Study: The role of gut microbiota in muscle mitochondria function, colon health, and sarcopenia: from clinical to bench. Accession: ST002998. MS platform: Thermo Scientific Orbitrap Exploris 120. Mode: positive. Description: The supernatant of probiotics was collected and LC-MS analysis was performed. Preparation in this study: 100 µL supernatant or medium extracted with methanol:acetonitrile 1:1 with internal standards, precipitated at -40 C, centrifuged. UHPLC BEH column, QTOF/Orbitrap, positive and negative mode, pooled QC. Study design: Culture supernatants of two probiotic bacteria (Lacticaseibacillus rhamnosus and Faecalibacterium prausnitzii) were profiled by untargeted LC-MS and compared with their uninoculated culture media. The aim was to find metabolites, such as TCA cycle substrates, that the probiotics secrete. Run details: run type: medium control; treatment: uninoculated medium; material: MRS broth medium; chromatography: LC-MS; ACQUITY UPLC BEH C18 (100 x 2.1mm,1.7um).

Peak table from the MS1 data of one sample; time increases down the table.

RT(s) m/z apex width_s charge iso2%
107 314.1 1.3e6 5 - -
107 212.1 9.7e5 5 - -
107 225.1 8.4e5 4 - -
107 790.0 7.4e5 3 - -
107 126.1 6.9e5 5 - -
107 103.1 6.1e5 33 - -
107 1047.2 1.7e6 7 - -
107 671.8 1.1e6 23 - -
107 360.1 6.1e5 6 - -
107 708.8 5.2e5 7 - -
107 974.3 5.1e5 5 - -
108 505.3 4.9e6 3 - -
108 525.2 4.5e6 3 1 -
108 709.5 2.7e6 9 - -
108 719.8 2.4e6 11 - -
108 299.0 1.8e6 4 - -
108 555.9 1.5e6 9 - -
108 543.2 1.3e6 3 - -
108 1032.7 1.2e6 12 - -
108 1047.4 1.1e6 4 - -
108 732.8 1.1e6 6 - -
108 641.1 1.0e6 22 - -
108 488.8 7.1e5 11 - -
108 662.4 7.0e5 11 - -
108 1038.3 5.8e5 9 - -
108 181.1 5.7e5 12 - -
108 1039.0 5.7e5 5 - -
108 306.1 5.3e5 3 - -
109 197.1 6.0e6 4 1 -
109 709.8 2.9e6 16 - -
109 709.1 2.5e6 9 - -
109 510.8 8.9e5 11 - -
109 686.4 8.7e5 15 - -
109 790.3 7.1e5 11 - -
109 1031.7 6.2e5 18 - -
109 1070.7 5.5e5 14 - -
109 740.5 5.4e5 17 - -
109 1017.3 5.3e5 8 - -
109 215.1 2.1e6 5 1 -
109 732.5 1.4e6 10 - -
109 686.1 1.3e6 13 - -
109 1062.7 1.1e6 7 - -
109 222.1 1.1e6 9 - -
109 207.1 1.0e6 4 - -
109 790.5 7.5e5 5 - -
109 790.0 6.1e5 5 - -
109 1031.3 5.5e5 10 - -
110 1090.7 3.0e6 6 1 -
110 555.4 2.7e6 9 1 -
110 1091.2 2.6e6 12 1 -
110 685.8 1.7e6 19 - -
110 224.1 1.5e6 5 - -
110 1062.4 1.3e6 7 1 -
110 1062.0 1.3e6 7 1 -
110 975.1 1.2e6 5 - -
110 801.3 9.1e5 7 - -
110 801.0 8.9e5 9 - -
110 1061.7 8.8e5 12 - -
110 1038.7 8.4e5 7 - -
110 1077.3 8.4e5 8 1 -
110 219.1 7.9e5 10 - -
110 254.1 7.4e5 10 - -
110 811.9 7.1e5 5 - -
110 1061.4 6.9e5 6 - -
110 1053.4 6.7e5 4 - -
110 1054.7 6.5e5 13 - -
110 81.5 6.0e5 12 - -
110 1019.6 6.0e5 28 1 -
110 735.5 5.8e5 7 - -
110 1055.2 5.3e5 12 - -
111 509.8 6.3e6 9 - -
111 597.9 4.9e6 7 - -
111 724.5 2.6e6 8 - -
111 375.2 2.3e6 3 - -
111 930.6 2.0e6 12 - -
111 909.1 2.0e6 19 - -
111 724.1 1.8e6 11 1 -
111 908.6 1.7e6 7 - -
111 305.1 1.7e6 10 - -
111 931.1 1.7e6 19 - -
111 952.6 1.5e6 7 1 -
111 700.5 1.4e6 20 - -
111 223.1 1.3e6 3 - -
111 700.8 1.3e6 10 - -
111 747.5 1.2e6 13 - -
111 974.6 9.9e5 19 - -
111 812.2 8.8e5 7 - -
111 155.2 8.5e5 3 - -
111 267.1 8.3e5 7 - -
111 1063.0 8.0e5 8 - -
111 324.2 7.4e5 5 - -
111 1025.2 6.3e5 6 - -
111 1048.4 6.1e5 11 - -
111 1000.6 5.4e5 10 - -
111 1038.0 5.3e5 10 - -
111 676.8 5.3e5 11 - -
111 728.5 5.3e5 15 - -
111 205.1 7.2e6 5 1 -
111 272.1 2.9e6 7 - -
111 227.0 2.3e6 5 - -
111 1112.7 1.5e6 8 1 -
111 1113.2 1.4e6 5 1 -
111 747.1 1.2e6 11 - -
111 312.1 1.1e6 10 - -
111 141.1 1.0e6 5 - -
111 715.1 9.9e5 11 - -
111 1077.0 8.7e5 7 1 -
111 1076.7 8.2e5 7 1 -
111 761.8 6.9e5 10 - -
111 1053.0 6.0e5 5 - -
111 807.2 5.4e5 3 - -
111 430.3 5.2e5 20 - -
112 724.8 2.2e6 7 - -
112 723.8 2.0e6 9 - -
112 739.1 1.7e6 9 - -
112 482.3 1.6e6 8 - -
112 953.1 1.6e6 15 - -
112 739.5 1.3e6 12 - -
112 763.8 1.3e6 9 - -
112 620.4 1.1e6 8 - -
112 812.4 9.1e5 7 - -
112 482.8 9.0e5 7 - -
112 701.1 8.7e5 5 - -
112 547.3 8.1e5 6 - -
112 1134.7 7.9e5 12 1 -
112 323.1 7.4e5 5 - -
112 97.1 7.0e5 4 - -
112 776.5 6.4e5 17 - -
112 801.8 5.9e5 6 - -
112 801.5 5.9e5 11 - -
112 976.6 5.4e5 13 - -
112 1076.3 5.2e5 7 - -
113 70.1 2.7e6 5 - -
113 738.8 1.5e6 9 1 -
113 120.1 1.5e6 7 - -
113 577.4 1.4e6 9 1 -
113 655.8 1.2e6 17 - -
113 715.5 1.1e6 9 - -
113 100.1 8.8e5 3 - -
113 626.4 7.5e5 23 - -
113 1077.4 7.0e5 4 - -
113 609.5 6.1e5 3 - -
113 241.1 5.9e5 3 - -
113 715.8 5.7e5 15 - -
113 211.1 6.0e6 5 1 -
113 330.2 5.7e6 5 1 -
113 532.3 2.0e6 11 - -
113 273.1 1.8e6 5 - -
113 178.1 1.5e6 15 - -
113 452.3 1.4e6 15 - -
113 144.1 1.1e6 5 - -
113 504.8 1.1e6 8 - -
113 137.1 9.2e5 6 - -
113 577.9 8.6e5 9 - -
113 247.1 6.6e5 5 - -
113 823.5 6.3e5 7 - -
113 823.8 5.8e5 6 - -
114 762.5 7.3e6 9 1 -
114 763.2 5.0e6 12 - -
114 619.4 4.1e6 7 - -
114 619.9 2.7e6 7 - -
114 504.3 2.2e6 7 - -
114 738.5 1.4e6 11 - -
114 352.2 1.0e6 5 - -
114 823.3 8.8e5 9 - -
114 730.1 8.6e5 20 - -
114 532.8 8.5e5 11 - -
114 762.2 7.2e5 13 - -
114 834.2 6.9e5 4 - -
114 452.8 6.8e5 21 - -
114 834.4 6.6e5 5 - -
114 823.0 5.4e5 5 - -
115 1135.2 8.2e5 11 1 -
115 984.6 6.6e5 9 1 -
115 250.1 5.9e5 3 - -
115 126.1 5.3e5 3 - -
115 822.5 5.3e5 11 - -
115 598.7 5.2e5 14 - -
115 329.1 3.7e6 4 - -
115 298.1 1.3e6 7 - -
115 184.1 9.7e5 4 - -
115 320.1 5.1e5 3 - -
116 186.1 7.1e6 7 - -
116 777.5 4.9e6 11 1 -
116 777.2 4.7e6 10 1 -
116 777.8 3.1e6 11 - -
116 792.5 2.2e6 11 - -
116 380.2 1.7e6 5 - -
116 753.5 1.1e6 15 - -
116 599.4 9.7e5 4 - -
116 356.2 8.5e5 4 - -
116 845.3 8.2e5 6 - -
116 845.6 5.6e5 5 - -
116 845.8 5.2e5 5 - -
116 587.4 5.2e5 10 - -
116 402.2 5.1e5 3 - -
117 88.1 5.4e6 3 - -
117 753.1 1.1e6 9 - -
117 208.1 1.0e6 2 - -
117 84.1 1.0e6 33 - -
117 474.3 4.2e6 15 - -
117 169.1 2.7e6 4 - -
117 526.3 2.3e6 7 1 -
117 227.1 1.8e6 5 - -
117 641.9 1.7e6 6 - -
117 316.2 1.7e6 6 1 -
117 821.5 1.5e6 11 - -
117 656.1 1.3e6 18 - -
117 526.8 1.3e6 5 - -
117 768.2 9.7e5 7 - -
117 569.4 6.7e5 9 - -
117 163.1 6.4e5 5 - -
117 834.7 5.9e5 7 - -
117 822.2 5.9e5 4 - -
117 737.8 5.9e5 16 - -
117 933.6 5.8e5 4 1 -
117 723.1 5.4e5 14 - -
117 730.5 5.4e5 15 - -
117 723.5 5.4e5 16 - -
117 845.1 5.2e5 6 - -
117 855.6 5.2e5 5 1 -
118 641.4 2.5e6 6 1 -
118 350.2 1.5e6 4 1 -
118 338.2 1.1e6 5 1 -
118 975.1 1.0e6 7 - -
118 354.1 7.6e5 4 - -
118 958.6 6.4e5 8 - -
118 599.9 6.0e5 11 - -
118 165.1 5.9e5 30 - -
119 792.2 3.0e6 11 - -
119 86.1 3.0e6 5 - -
119 376.2 2.8e6 8 1 -
119 791.8 2.6e6 11 1 -
119 253.2 2.1e6 6 - -
119 201.1 1.4e6 8 - -
119 836.2 1.1e6 9 - -
119 767.8 1.1e6 14 - -
119 996.6 9.1e5 13 1 -
119 202.1 8.1e5 5 - -
119 185.2 8.0e5 5 - -
119 441.3 7.8e5 7 - -
119 997.1 7.4e5 15 - -
119 505.3 5.4e5 3 - -
119 645.1 5.3e5 7 - -
119 496.8 5.8e6 12 - -
119 806.9 2.4e6 13 - -
119 474.8 2.2e6 14 - -
119 670.4 1.8e6 11 - -
119 670.8 1.4e6 15 - -
119 309.1 1.2e6 5 - -
119 243.1 1.0e6 5 - -
119 783.2 9.2e5 4 - -
119 850.5 7.8e5 9 - -
119 591.4 6.9e5 10 - -
119 394.2 6.9e5 11 - -
119 849.1 6.1e5 4 - -
119 836.9 5.5e5 9 1 -
119 1041.7 5.5e5 18 1 -
119 786.5 5.4e5 11 - -
120 183.1 7.7e5 3 - -
120 609.7 5.6e5 9 - -
121 304.2 6.6e6 3 1 -
121 807.2 1.7e6 11 - -
121 663.4 1.5e6 8 1 -
121 1018.6 9.4e5 11 - -
121 588.4 9.4e5 5 1 -
121 659.8 8.3e5 6 - -
121 576.9 7.2e5 9 - -
121 836.5 7.0e5 10 - -
121 851.2 6.2e5 8 - -
121 72.1 6.0e5 9 - -
121 867.8 5.4e5 4 - -
121 980.6 5.3e5 4 1 -
121 1019.1 5.2e5 6 - -
121 503.3 5.2e5 7 - -
121 548.3 2.8e6 6 1 -
121 188.1 2.1e6 10 - -
121 685.1 1.7e6 13 1 -
121 806.5 1.7e6 12 1 -
121 700.1 1.6e6 12 - -
121 685.4 1.6e6 13 - -
121 548.8 1.4e6 7 - -
121 821.2 1.2e6 10 - -
121 663.9 1.2e6 6 1 -
121 250.1 1.1e6 7 - -
121 287.1 1.0e6 5 - -
121 752.8 9.7e5 15 - -
121 336.2 9.2e5 3 - -
121 752.5 9.2e5 13 - -
121 850.9 8.3e5 8 - -
121 475.3 8.2e5 13 - -
121 821.9 7.6e5 12 - -
121 738.1 7.3e5 13 - -
121 672.9 7.3e5 3 - -
121 865.6 6.9e5 9 1 -
121 620.7 6.4e5 13 1 -
121 660.4 5.7e5 7 - -
121 543.3 5.6e5 5 - -
121 851.5 5.5e5 16 - -
122 112.1 3.3e6 4 - -
122 455.2 3.0e6 3 - -
122 308.2 2.9e6 4 - -
122 225.2 2.0e6 4 - -
122 216.1 1.7e6 4 - -
122 674.4 9.1e5 7 - -
122 194.1 8.2e5 7 - -
122 199.1 7.2e5 9 - -
122 865.2 6.1e5 6 - -
123 356.2 4.0e6 4 1 -
123 767.5 1.3e6 10 - -
123 542.8 1.1e6 5 - -
123 744.1 8.5e5 15 - -
123 835.9 7.7e5 10 - -
123 520.8 7.7e5 7 - -
123 142.1 6.6e5 5 - -
123 525.3 5.7e5 7 - -
123 570.4 2.3e6 7 1 -
123 782.5 1.9e6 10 - -
123 782.2 1.7e6 11 - -
123 797.2 1.5e6 12 - -
123 797.5 1.5e6 11 - -
123 689.5 1.5e6 4 - -
123 699.8 1.4e6 15 - -
123 714.8 1.4e6 9 - -
123 781.8 1.4e6 11 - -
123 570.9 1.3e6 7 - -
123 714.5 1.3e6 12 - -
123 689.1 1.2e6 4 - -
123 767.2 1.2e6 9 - -
123 519.8 1.0e6 11 - -
123 378.2 9.7e5 4 - -
123 689.8 8.2e5 3 - -
123 743.8 7.7e5 11 - -
123 550.8 7.5e5 9 - -
123 826.2 7.4e5 3 - -
123 401.3 6.3e5 5 - -
123 757.5 6.2e5 3 - -
123 271.1 5.6e5 11 - -
123 653.4 5.5e5 11 - -
124 215.1 2.2e6 4 - -
124 259.1 1.3e6 4 - -
124 880.2 5.7e5 6 - -
125 316.2 1.5e6 4 - -
125 675.4 5.3e5 6 - -
125 273.1 2.2e6 3 1 -
125 283.1 2.1e6 4 - -
125 346.2 1.7e6 9 1 -
125 704.1 1.2e6 5 - -
125 729.8 1.0e6 17 - -
125 739.1 7.8e5 6 - -
125 744.5 7.6e5 17 - -
125 247.1 5.5e5 3 - -
126 258.1 3.9e6 3 - -
126 563.8 3.8e6 5 1 10
126 261.1 3.6e6 4 1 -
126 123.1 3.4e6 4 - -
126 631.1 3.1e6 3 1 -
126 826.2 2.3e6 5 - -
126 811.5 2.3e6 8 - -
126 796.8 2.2e6 10 - -
126 592.4 2.1e6 4 1 -
126 796.5 1.9e6 11 - -
126 753.8 1.7e6 3 1 -
126 598.4 1.4e6 7 - -
126 754.2 1.3e6 5 - -
126 754.5 1.3e6 4 - -
126 1062.6 1.2e6 11 - -
126 266.1 1.2e6 3 - -
126 718.8 1.1e6 3 - -
126 729.1 1.1e6 9 - -
126 729.5 1.1e6 7 - -
126 787.8 1.1e6 7 - -
126 679.4 1.0e6 9 - -
126 552.4 9.0e5 7 - -
126 565.3 8.7e5 7 - -
126 758.8 7.7e5 9 - -
126 1122.2 7.3e5 3 - -
126 547.3 7.3e5 7 - -
126 758.5 6.3e5 12 - -
126 598.9 6.2e5 11 - -
126 819.8 6.1e5 8 - -
126 707.4 6.1e5 5 - -
126 855.2 6.0e5 3 - -
126 830.3 5.9e5 9 - -
126 772.1 5.6e5 9 - -
126 328.2 5.2e5 13 - -
127 236.1 4.5e6 4 - -
127 181.1 3.2e6 4 1 14
127 768.5 1.6e6 8 - -
127 798.2 1.4e6 3 - -
127 718.5 1.2e6 3 - -
127 592.9 9.9e5 6 - -
127 551.2 8.1e5 2 - -
127 368.2 7.5e5 5 - -
127 569.4 7.1e5 7 - -
127 784.2 6.0e5 4 - -
127 129.1 6.1e6 4 - -
127 769.2 1.5e6 5 - -
127 237.1 1.4e6 4 - -
127 149.1 6.9e5 5 - -
